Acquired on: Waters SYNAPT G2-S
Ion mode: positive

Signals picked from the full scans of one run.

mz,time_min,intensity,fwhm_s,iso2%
527.245,6.31,2.5e3,34,-
381.189,6.31,2.2e3,45,-
177.128,6.31,2.2e3,41,-
305.136,6.31,1.7e3,37,-
433.146,6.31,1.6e3,37,-
553.261,6.31,1.6e3,53,-
397.255,6.31,1.6e3,29,-
275.201,6.31,1.4e3,63,-
165.071,6.31,1.4e3,49,-
309.131,6.31,1.2e3,49,-
229.159,6.31,1.1e3,66,-
133.102,6.39,2.6e3,86,-
549.267,6.39,2.5e3,37,-
451.158,6.39,2.2e3,49,-
339.178,6.39,1.9e3,58,-
263.126,6.39,1.3e3,54,-
137.060,6.39,1.3e3,54,-
293.173,6.39,1.2e3,49,-
325.199,6.39,1.2e3,54,-
259.132,6.39,1.1e3,37,-
141.019,6.39,7.9e2,46,-
243.138,6.39,7.3e2,54,-
115.055,6.45,2.4e3,41,-
351.214,6.45,1.6e3,70,-
163.112,6.45,1.4e3,37,-
161.060,6.45,1.4e3,24,-
425.178,6.45,1.4e3,58,-
130.050,6.45,1.3e3,54,-
499.250,6.45,1.2e3,29,-
249.148,6.45,9.0e2,82,-
509.272,6.45,9.0e2,42,-
389.194,6.45,8.6e2,46,-
411.234,6.53,2.5e3,21,-
135.117,6.53,2.0e3,86,-
337.163,6.53,2.0e3,37,-
319.152,6.53,1.8e3,54,-
319.242,6.53,1.7e3,33,-
427.194,6.53,1.7e3,54,-
215.107,6.53,1.3e3,41,-
129.069,6.53,1.3e3,86,-
303.158,6.53,1.2e3,66,-
327.178,6.53,1.2e3,24,-
551.243,6.53,1.2e3,29,-
187.112,6.53,1.2e3,71,-
307.152,6.53,1.1e3,41,-
205.123,6.53,1.1e3,83,-
423.200,6.53,1.1e3,20,-
241.195,6.53,9.2e2,66,-
277.179,6.53,8.5e2,20,-
315.196,6.53,8.0e2,29,-
291.195,6.53,6.6e2,58,-
135.081,6.59,2.3e3,37,-
297.185,6.59,2.0e3,29,-
233.117,6.59,1.8e3,66,-
280.190,6.59,1.7e3,29,-
277.217,6.59,1.7e3,53,-
371.257,6.59,1.3e3,29,-
383.203,6.59,1.1e3,33,-
361.198,6.59,8.2e2,44,-
360.218,6.68,1.9e3,46,-
433.183,6.68,1.8e3,75,-
261.184,6.68,1.6e3,66,-
275.163,6.68,1.5e3,49,-
429.209,6.68,1.2e3,20,-
415.230,6.68,1.2e3,20,-
349.162,6.68,1.1e3,21,-
191.144,6.68,1.0e3,58,-
547.358,6.68,1.0e3,32,-
461.178,6.68,9.3e2,33,-
251.163,6.68,8.2e2,41,-
177.164,6.68,7.4e2,44,-
197.082,6.73,2.6e3,34,-
289.180,6.73,2.2e3,25,-
401.215,6.73,2.1e3,45,-
407.204,6.73,2.1e3,12,-
147.117,6.73,2.0e3,83,-
263.163,6.73,2.0e3,42,-
307.189,6.73,1.8e3,49,-
193.122,6.73,1.7e3,29,-
109.102,6.73,1.5e3,70,-
249.185,6.73,1.4e3,58,-
301.143,6.73,1.3e3,16,-
512.256,6.73,8.4e2,29,-
299.237,6.79,2.3e3,42,-
227.181,6.79,2.2e3,37,-
175.112,6.79,2.1e3,71,-
217.159,6.79,1.8e3,58,-
236.164,6.79,1.8e3,29,-
107.086,6.79,1.7e3,75,-
157.102,6.79,1.6e3,86,-
379.246,6.79,1.4e3,17,-
324.120,6.79,1.3e3,34,-
175.148,6.79,1.3e3,110,-
395.168,6.79,1.2e3,75,-
229.123,6.79,1.2e3,29,-
335.183,6.79,1.1e3,44,-
545.343,6.79,1.0e3,49,-
333.167,6.79,9.6e2,53,-
531.299,6.79,9.3e2,29,-
336.155,6.79,9.3e2,42,-
291.157,6.79,7.2e2,95,-
309.204,6.88,2.6e3,17,-
353.194,6.88,2.6e3,20,-
309.167,6.88,2.6e3,17,-
391.210,6.88,2.5e3,37,-
365.194,6.88,2.5e3,58,-
393.224,6.88,2.5e3,65,-
382.259,6.88,2.4e3,41,-
509.234,6.88,2.2e3,17,-
535.249,6.88,2.2e3,54,-
395.240,6.88,2.2e3,58,-
179.143,6.88,1.9e3,34,-
537.266,6.88,1.8e3,32,-
459.196,6.88,1.7e3,44,-
425.214,6.88,1.6e3,51,-
377.230,6.88,1.6e3,36,-
363.178,6.88,1.6e3,61,-
233.190,6.88,1.5e3,32,-
375.288,6.88,1.5e3,29,-
351.179,6.88,1.4e3,90,-
243.211,6.88,1.2e3,61,-
417.226,6.88,1.2e3,29,-
495.218,6.88,1.0e3,37,-
319.190,6.88,1.0e3,29,-
165.091,6.88,9.2e2,37,-
363.215,6.88,7.2e2,29,-
435.234,6.88,6.7e2,45,-
455.225,6.94,2.7e3,25,-
257.226,6.94,2.3e3,22,-
347.184,6.94,1.9e3,25,-
149.133,6.94,1.7e3,66,-
561.339,6.94,1.6e3,37,-
506.239,6.94,1.3e3,25,-
463.193,7.02,2.6e3,41,-
317.137,7.02,2.6e3,13,-
305.173,7.02,2.4e3,58,-
247.169,7.02,2.4e3,70,-
199.149,7.02,2.4e3,22,-
173.133,7.02,2.0e3,63,-
289.216,7.02,1.6e3,46,-
213.164,7.02,1.3e3,46,-
171.118,7.02,9.6e2,86,-
313.214,7.02,9.4e2,20,-
335.222,7.02,9.3e2,61,-
479.225,7.07,2.3e3,29,-
271.169,7.07,2.2e3,29,-
449.252,7.07,2.1e3,12,-
217.123,7.07,1.7e3,90,-
141.070,7.07,1.6e3,73,-
128.063,7.07,1.5e3,70,-
397.309,7.07,9.7e2,25,-
457.241,7.07,7.5e2,20,-
319.226,7.07,7.1e2,28,-
297.184,7.07,7.0e2,28,-
321.205,7.07,4.9e2,40,-
325.162,7.16,2.5e3,66,-
227.129,7.16,2.4e3,41,-
229.196,7.16,8.6e2,20,-
217.196,7.16,5.6e2,28,-
471.256,7.21,2.3e3,12,-
455.263,7.21,1.7e3,20,-
267.193,7.21,1.7e3,17,-
469.204,7.21,1.3e3,41,-
308.208,7.21,9.1e2,17,-
380.150,7.21,6.1e2,20,-
333.206,7.21,6.1e2,35,-
301.141,7.21,6.0e2,28,-
481.241,7.27,8.3e2,37,-
577.333,7.35,1.7e3,20,-
635.377,7.35,9.4e2,21,-
515.222,7.35,9.3e2,24,-
457.277,7.35,7.1e2,25,-
469.240,7.41,2.6e3,24,-
359.183,7.41,2.5e3,25,-
495.256,7.41,2.0e3,25,-
489.242,7.41,1.7e3,25,-
271.188,7.41,1.3e3,12,-
273.184,7.41,7.1e2,28,-
357.202,7.41,4.2e2,25,-
481.278,7.41,3.9e2,17,-
523.286,7.49,2.7e3,28,-
419.203,7.49,1.9e3,21,-
507.254,7.49,1.4e3,17,-
483.256,7.49,1.2e3,21,-
464.283,7.49,9.8e2,28,-
271.242,7.49,7.0e2,35,-
519.256,7.49,4.2e2,23,-
319.186,7.49,3.7e2,17,-
325.196,7.49,2.7e2,28,-
405.224,7.55,2.3e3,20,-
537.303,7.55,1.5e3,23,-
317.174,7.63,1.9e3,20,-
371.162,7.63,9.0e2,28,-
497.269,7.63,7.1e2,28,-
181.072,7.63,5.3e2,41,-
135.081,7.63,3.0e2,25,-
417.220,7.69,2.6e3,25,-
471.255,7.69,2.0e3,12,-
433.182,7.69,9.9e2,16,-
125.072,7.69,5.4e2,15,-
312.217,7.69,3.2e2,20,-
268.911,7.69,2.0e2,23,-
350.255,7.74,2.3e3,28,-
367.209,7.74,1.5e3,15,-
505.276,7.74,1.0e3,28,-
277.179,7.74,7.8e2,53,-
421.220,7.82,1.3e3,20,-
443.202,7.82,9.6e2,28,-
236.170,7.82,4.9e2,28,-
112.968,7.82,3.7e2,41,-
259.171,7.82,3.6e2,41,-
279.195,7.82,3.4e2,33,-
305.170,7.82,3.3e2,41,-
119.958,7.82,2.3e2,43,-
311.258,7.88,1.6e2,28,-
329.210,7.96,7.7e2,31,-
102.955,7.96,4.7e2,113,-
165.991,7.96,4.1e2,61,-
140.988,7.96,2.3e2,44,-
337.235,8.02,1.9e3,16,-
345.204,8.02,1.6e3,16,-
285.204,8.02,1.3e3,13,-
275.199,8.02,2.2e2,40,-
115.965,8.10,2.1e3,158,-
245.153,8.10,4.3e2,16,-
116.973,8.10,2.7e2,28,-
429.236,8.10,2.7e2,28,-
101.958,8.10,2.5e2,63,-
142.991,8.10,2.4e2,36,-
195.123,8.10,1.7e2,28,-
351.215,8.15,6.4e2,12,-
291.193,8.15,3.6e2,36,-
310.207,8.15,2.5e2,23,-
146.981,8.15,1.8e2,31,-
375.214,8.21,1.1e3,20,-
286.312,8.21,7.8e2,25,-
367.246,8.21,6.8e2,25,-
354.285,8.21,3.1e2,36,-
134.069,8.21,2.6e2,56,-
249.183,8.29,1.1e3,33,-
101.965,8.29,3.0e2,31,-
141.984,8.35,2.0e3,175,-
436.343,8.35,8.7e2,40,-
321.204,8.35,7.9e2,16,-
126.960,8.35,7.7e2,84,-
302.079,8.35,2.5e2,28,-
133.064,8.43,1.7e3,133,-
746.432,8.43,1.5e3,12,-
790.462,8.43,1.4e3,12,-
133.975,8.43,5.3e2,65,-
187.145,8.43,2.3e2,61,-
293.209,8.48,6.6e2,41,-
365.231,8.48,3.6e2,43,-
239.088,8.48,3.5e2,53,-
104.071,8.48,2.7e2,41,-
215.890,8.48,2.4e2,61,-
137.072,8.48,2.0e2,40,-
100.511,8.56,7.1e2,96,-
230.140,8.56,4.2e2,53,-
140.998,8.56,2.8e2,31,-
195.089,8.56,2.4e2,56,-
263.198,8.62,1.3e3,20,-
163.076,8.62,9.9e2,20,-
105.034,8.62,5.2e2,32,-
100.957,8.68,2.5e3,133,-
269.210,8.68,2.0e3,25,-
313.235,8.68,1.6e3,20,-
124.965,8.68,1.5e3,101,-
351.193,8.68,9.9e2,25,-
118.066,8.68,6.8e2,15,-
165.992,8.68,5.2e2,65,-
392.313,8.76,2.4e3,20,-
279.193,8.76,1.8e3,25,-
421.231,8.76,1.2e3,32,-
561.361,8.76,1.1e3,25,-
317.208,8.76,9.6e2,20,-
383.184,8.76,7.7e2,23,-
593.329,8.76,5.9e2,32,-
177.164,8.76,3.7e2,21,-
229.069,8.76,2.7e2,32,-
243.885,8.76,2.5e2,73,-
167.987,8.76,2.3e2,88,-
277.214,8.81,1.8e3,21,-
149.024,8.81,1.6e3,12,-
117.960,8.81,1.0e3,138,-
126.961,8.81,7.3e2,45,-
550.428,8.89,6.4e2,23,-
295.189,8.95,1.7e3,28,-
529.316,8.95,1.7e3,13,-
638.386,8.95,7.3e2,15,-
349.234,8.95,7.2e2,17,-
142.986,8.95,2.6e2,40,-
345.238,9.03,1.4e3,20,-
321.239,9.03,1.3e3,12,-
766.531,9.03,1.3e3,17,-
327.251,9.03,1.2e3,28,-
174.090,9.03,5.4e2,101,-
319.225,9.03,5.1e2,45,-
109.102,9.03,2.7e2,53,-
227.125,9.03,2.4e2,37,-
550.432,9.09,1.6e3,28,-
291.230,9.09,1.2e3,41,-
590.427,9.09,1.1e3,20,-
329.188,9.09,1.1e3,12,-
337.236,9.09,4.1e2,32,-
303.104,9.09,3.0e2,37,-
363.251,9.15,2.4e3,20,-
531.352,9.15,1.3e3,24,-
321.241,9.15,1.2e3,25,-
132.056,9.15,3.5e2,104,-
309.203,9.23,1.3e3,17,-
331.206,9.23,5.3e2,37,-
149.108,9.23,4.0e2,25,-
221.115,9.23,3.1e2,56,-
305.245,9.29,1.3e3,25,-
399.214,9.29,1.0e3,28,-
307.224,9.29,8.4e2,20,-
605.423,9.29,6.3e2,24,-
269.208,9.29,4.0e2,50,-
338.108,9.29,3.1e2,40,-
369.111,9.37,1.9e3,17,-
459.309,9.37,8.9e2,17,-
343.222,9.37,8.2e2,37,-
622.470,9.37,7.3e2,17,-
401.152,9.37,6.8e2,37,-
488.364,9.37,6.1e2,24,-
304.301,9.37,3.2e2,25,-
557.093,9.43,2.1e3,17,35
403.244,9.43,1.8e3,20,-
536.164,9.43,1.3e3,20,-
541.120,9.43,8.0e2,17,-
449.197,9.43,6.5e2,65,-
242.848,9.43,4.9e2,85,-
160.097,9.43,4.3e2,82,-
402.354,9.43,4.0e2,45,-
143.960,9.43,4.0e2,33,-
445.169,9.51,1.2e3,15,-
663.465,9.51,1.2e3,28,-
114.067,9.51,1.0e3,136,-
501.376,9.51,9.1e2,20,-
317.207,9.51,8.6e2,15,-
319.261,9.51,8.0e2,20,-
350.264,9.51,7.9e2,44,-
165.114,9.51,3.9e2,80,-
497.395,9.51,3.9e2,20,-
329.205,9.51,3.5e2,24,-
299.185,9.51,3.4e2,28,-
138.055,9.51,3.2e2,65,-
327.229,9.56,2.4e3,25,-
373.232,9.56,2.2e3,17,-
487.360,9.56,2.1e3,28,-
171.150,9.56,1.8e3,253,-
471.328,9.56,1.6e3,17,-
515.355,9.56,1.4e3,20,-
220.112,9.56,8.5e2,121,-
152.023,9.56,6.3e2,53,-
369.262,9.56,6.1e2,42,-
236.999,9.56,5.6e2,33,-
338.341,9.56,5.2e2,28,-
285.130,9.56,5.1e2,205,-
280.096,9.56,4.7e2,77,-
581.330,9.56,3.7e2,25,-
577.243,9.56,3.1e2,45,-
579.263,9.56,3.0e2,37,-
200.863,9.62,1.6e3,85,-
187.127,9.62,1.2e3,194,-
185.115,9.62,1.0e3,32,-
430.915,9.62,8.4e2,48,-
268.850,9.62,8.3e2,100,-
136.022,9.62,7.0e2,169,-
241.177,9.62,6.2e2,20,-
705.523,9.62,5.1e2,20,-
227.126,9.62,4.1e2,20,-
430.388,9.62,3.8e2,77,-
282.279,9.70,2.6e3,33,-
359.105,9.70,8.0e2,40,-
226.159,9.70,6.0e2,93,-
350.254,9.70,5.3e2,113,-
148.113,9.70,5.2e2,257,-
313.163,9.70,5.1e2,101,-
335.255,9.70,4.4e2,20,-
308.206,9.70,3.6e2,73,-
221.114,9.70,3.0e2,28,-
249.146,9.70,2.6e2,73,-
282.222,9.76,2.3e3,44,-
343.132,9.76,2.1e3,35,-
595.347,9.76,1.4e3,32,-
331.209,9.76,9.7e2,169,-
128.954,9.76,3.5e2,68,-
194.129,9.76,3.3e2,41,-
120.081,9.76,3.0e2,32,-
207.098,9.76,2.7e2,65,-
691.507,9.76,2.6e2,32,-
327.101,9.84,2.1e3,25,-
427.304,9.84,1.4e3,17,-
383.277,9.84,1.3e3,20,-
243.120,9.84,1.1e3,118,-
609.359,9.84,7.3e2,35,-
447.100,9.84,6.9e2,17,-
343.075,9.84,6.6e2,20,-
